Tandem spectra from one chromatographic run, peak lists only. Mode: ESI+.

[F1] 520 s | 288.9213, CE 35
20-100%: 171.1374, 90.9762, 57.0696, 220.9349, 57.0711

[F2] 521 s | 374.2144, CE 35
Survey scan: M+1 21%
20-100%: 336.1057, 171.0765, 80.0674, 173.2248, 166.1853, 83.9528

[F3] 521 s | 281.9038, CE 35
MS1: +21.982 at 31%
20-100%: 84.0440, 90.9763, 240.0978, 137.0120, 188.0921, 85.0268

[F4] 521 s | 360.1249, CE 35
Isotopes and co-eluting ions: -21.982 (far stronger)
20-100%: 360.1247, 219.1982, 153.1874, 276.8390, 61.0182, 66.9338, 194.0914

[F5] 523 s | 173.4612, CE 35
20-100%: 51.9741, 65.9988, 151.1923, 50.9167, 99.8646, 119.9005

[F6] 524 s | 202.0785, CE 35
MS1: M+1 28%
20-100%: 202.0771
0-5%: 102.0909, 80.8950, 114.9123

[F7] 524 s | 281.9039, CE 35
20-100%: 173.4622, 90.9763, 72.4935, 79.6560, 95.5029, 92.5080, 121.3294, 84.8754, 203.8948, 75.3660, 63.3515

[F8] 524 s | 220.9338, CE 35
20-100%: 90.9763, 90.9415, 141.0142, 166.1026, 125.8418, 75.0784

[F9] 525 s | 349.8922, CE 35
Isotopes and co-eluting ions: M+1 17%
20-100%: 90.9761, 151.0964, 330.0243, 164.0558, 333.1845, 176.9204, 157.1640, 95.9913, 233.2591, 180.9743, 292.1946

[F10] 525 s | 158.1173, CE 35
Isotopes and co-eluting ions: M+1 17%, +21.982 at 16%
20-100%: 158.1169
5-20%: 58.0650, 70.0648

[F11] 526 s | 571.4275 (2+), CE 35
20-100%: 173.4639, 133.0852, 993.5433, 930.4079, 594.3992, 722.7748, 581.6621, 234.8333, 216.3081, 169.5856, 174.9097, 210.3749, 207.1401, 150.3788, 115.2227
5-20%: 127.4370, 133.9314, 122.5710, 118.2411, 108.7454

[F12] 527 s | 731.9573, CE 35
20-100%: 89.0599, 133.0862, 177.1126, 527.6118, 87.0440, 531.5552, 316.9153, 631.0543, 261.7191, 162.0400, 400.1208, 363.7791

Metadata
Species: Homo sapiens
Acquired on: Obitrap ID-X Tribrid
Sample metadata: material: tibial bone; clinical group: deceased body donor; decomposition stage: Skeletonised; time: 219 days post-mortem; method: HILIC, positive ESI, metabolomics
Project: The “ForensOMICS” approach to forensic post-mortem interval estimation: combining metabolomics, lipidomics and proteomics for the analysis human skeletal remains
